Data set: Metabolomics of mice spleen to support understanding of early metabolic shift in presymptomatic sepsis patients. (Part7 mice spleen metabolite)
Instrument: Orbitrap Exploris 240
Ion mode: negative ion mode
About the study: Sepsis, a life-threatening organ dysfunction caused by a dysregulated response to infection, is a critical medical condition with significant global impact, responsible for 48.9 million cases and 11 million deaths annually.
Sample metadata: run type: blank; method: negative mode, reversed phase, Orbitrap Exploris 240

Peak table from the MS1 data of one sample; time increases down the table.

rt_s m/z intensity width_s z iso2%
332 324.006 3.1e4 3 - -
332 386.004 3.0e4 5 - -
332 341.836 2.9e4 52 - -
332 287.088 2.3e4 5 - -
333 92.920 8.2e4 6 - -
333 355.076 6.6e4 4 - -
333 339.838 6.5e4 5 - -
333 130.875 4.5e4 5 - -
333 159.894 4.1e4 9 - -
333 531.970 3.8e4 4 - -
333 158.847 3.4e4 10 - -
333 124.886 2.7e4 13 - -
333 94.917 2.6e4 8 - -
333 240.855 7.6e4 12 - -
333 210.950 5.2e4 15 - -
333 228.960 3.5e4 16 - -
334 375.977 3.1e4 3 - -
335 255.822 9.3e4 65 - -
335 257.819 8.6e4 58 - -
335 185.884 4.6e4 95 - -
335 223.840 4.1e4 74 - -
335 169.907 3.3e4 31 - -
335 267.848 5.5e4 66 - -
336 155.909 2.4e4 18 - -
337 408.789 3.2e4 46 - -
337 177.845 2.4e4 47 - -
339 262.858 2.8e4 69 - -
339 247.885 2.3e4 74 - -
340 465.787 9.7e4 42 - -
340 145.881 3.6e4 40 - -
340 159.887 2.7e4 58 - -
340 453.787 7.3e4 70 1 -
340 220.909 3.0e4 33 - -
341 151.897 2.4e4 23 - -
341 317.973 2.4e4 3 - -
342 179.842 3.6e4 20 - -
343 259.816 3.7e4 19 - -
343 173.876 3.3e4 66 - -
344 199.805 6.5e4 26 - -
344 104.929 2.9e4 64 - -
345 165.844 9.5e4 80 - -
345 143.884 6.1e4 31 - -
346 189.870 8.4e4 53 - -
347 203.844 5.6e4 21 - -
347 163.897 5.3e4 8 - -
347 115.921 4.7e4 4 - -
347 232.859 3.7e4 51 - -
347 99.926 2.7e4 24 - -
347 278.829 2.7e4 24 - -
347 121.905 2.6e4 8 - -
347 230.874 2.6e4 52 - -
347 162.934 2.5e4 51 - -
347 159.855 2.3e4 26 - -
347 205.883 2.2e4 14 - -
347 217.902 2.2e4 12 - -
347 147.947 2.2e4 4 - -
348 265.890 4.2e4 33 - -
348 455.787 3.1e4 40 - -
348 509.798 2.7e4 32 - -
348 210.879 4.4e4 12 - -
350 420.789 2.2e4 52 - -
351 100.905 2.4e4 15 - -
351 316.872 2.3e4 21 - -
351 601.689 2.2e4 21 - -
352 556.720 4.5e4 51 - -
353 657.717 3.3e4 23 - -
353 463.793 2.9e4 21 - -
353 290.854 2.2e4 48 - -
354 654.720 3.2e4 34 - -
356 498.785 4.8e4 35 - -
356 474.760 2.3e4 54 - -
357 275.918 4.2e4 35 - -
357 75.009 4.0e4 136 - -
357 121.905 3.3e4 9 - -
357 500.785 3.1e4 35 - -
357 98.939 2.9e4 21 - -
357 199.851 2.4e4 25 - -
358 98.907 5.0e4 62 - -
360 611.718 4.4e4 40 - -
360 138.860 2.6e4 53 - -
360 280.869 2.6e4 84 - -
360 210.885 5.4e4 51 - -
360 455.758 2.3e4 55 - -
360 667.705 2.3e4 66 - -
360 522.776 2.2e4 20 - -
361 280.825 2.3e4 57 - -
361 94.917 2.2e4 27 - -
362 171.879 4.6e4 103 - -
362 257.857 2.8e4 57 - -
362 342.825 2.7e4 32 - -
362 88.933 2.6e4 102 - -
362 255.861 2.4e4 25 - -
362 265.851 7.5e4 78 - -
364 126.874 3.9e4 85 - -
365 212.882 4.3e4 45 - -
365 495.791 2.5e4 61 - -
365 451.791 2.4e4 33 - -
365 673.705 2.4e4 33 - -
367 98.939 2.3e4 8 - -
367 179.903 2.3e4 47 - -
367 199.851 2.2e4 6 - -
368 171.012 3.5e4 8 - -
369 308.864 7.1e4 62 - -
369 252.830 3.1e4 59 - -
369 180.862 2.9e4 64 - -
370 298.835 4.7e4 77 - -
370 166.833 2.3e4 20 - -
371 599.717 3.0e4 58 - -
371 218.868 2.8e4 26 - -
371 243.033 3.5e4 3 - -
371 321.841 2.3e4 10 - -
372 174.829 4.9e4 72 - -
372 176.979 3.1e4 100 - -
372 227.879 3.1e4 18 - -
373 214.880 3.8e4 7 - -
373 145.051 3.0e4 5 - -
373 220.845 2.4e4 72 - -
374 297.827 8.1e4 107 - -
374 141.868 5.5e4 102 - -
374 174.865 4.3e4 81 - -
374 252.881 2.6e4 37 - -
374 340.836 3.3e4 68 - -
376 134.915 2.8e4 12 - -
376 218.868 3.1e4 18 - -
377 122.894 7.2e4 101 - -
377 285.853 5.9e4 76 - -
377 124.891 2.6e4 93 - -
377 158.939 2.4e4 8 - -
378 324.920 2.8e4 3 - -
378 282.990 5.4e4 4 - -
378 295.881 4.8e4 13 - -
378 302.914 3.7e4 3 - -
378 199.851 2.8e4 23 - -
378 227.901 2.6e4 101 - -
378 292.884 2.5e4 14 - -
378 244.884 2.5e4 70 - -
378 500.785 2.4e4 20 - -
381 505.802 2.8e4 26 - -
381 552.724 2.4e4 35 - -
383 165.019 5.1e4 5 - -
383 216.870 3.7e4 68 - -
385 242.852 5.6e4 79 - -
385 277.877 2.5e4 81 - -
385 318.798 5.9e4 30 - -
387 123.878 9.7e4 99 - -
387 215.905 2.6e4 71 - -
387 330.827 2.6e4 101 - -
387 558.717 2.3e4 17 - -
387 679.705 2.3e4 67 - -
388 185.875 7.8e4 82 1 -
388 99.926 3.4e4 14 - -
388 213.964 9.0e4 3 - -
389 305.952 3.4e4 5 - -
389 159.878 2.7e4 53 - -
390 269.975 6.1e4 4 - -
390 166.833 2.4e4 10 - -
390 237.855 2.3e4 45 - -
391 271.166 4.5e4 3 - -
391 274.960 3.0e4 44 - -
391 111.020 2.4e4 68 - -
392 261.864 2.6e4 27 - -
392 606.735 2.5e4 62 - -
392 464.803 2.2e4 20 - -
392 157.863 4.5e4 62 - -
392 200.851 2.9e4 72 - -
392 365.885 2.4e4 24 - -
392 197.852 2.2e4 80 - -
393 134.875 3.5e4 47 - -
393 271.835 3.3e4 57 - -
393 128.871 3.2e4 80 - -
393 211.831 2.7e4 22 - -
393 232.840 2.7e4 20 - -
393 187.889 2.5e4 32 - -
393 248.850 2.3e4 52 - -
393 177.845 2.2e4 10 - -
394 278.829 3.4e4 52 - -
394 159.860 2.7e4 74 - -
395 269.838 3.5e4 20 - -
395 263.853 2.5e4 47 - -
395 193.839 6.3e4 40 - -
395 191.843 4.1e4 53 - -
395 143.865 4.0e4 98 - -
395 181.853 2.5e4 7 - -
395 293.897 2.4e4 10 - -
395 542.822 2.2e4 7 - -
396 316.801 9.4e4 78 - -
396 136.872 4.4e4 65 - -
396 303.926 3.3e4 8 - -
397 279.866 3.8e4 53 - -
397 195.837 2.9e4 34 - -
397 102.934 5.2e4 10 - -
398 87.925 2.6e4 15 - -
399 191.932 2.9e4 46 - -
399 212.922 2.2e4 4 - -
399 353.849 3.4e4 28 - -
399 212.864 2.4e4 18 - -
399 217.851 2.4e4 70 - -
399 159.887 2.3e4 6 - -
399 495.791 2.2e4 13 - -
400 219.951 4.5e4 28 - -
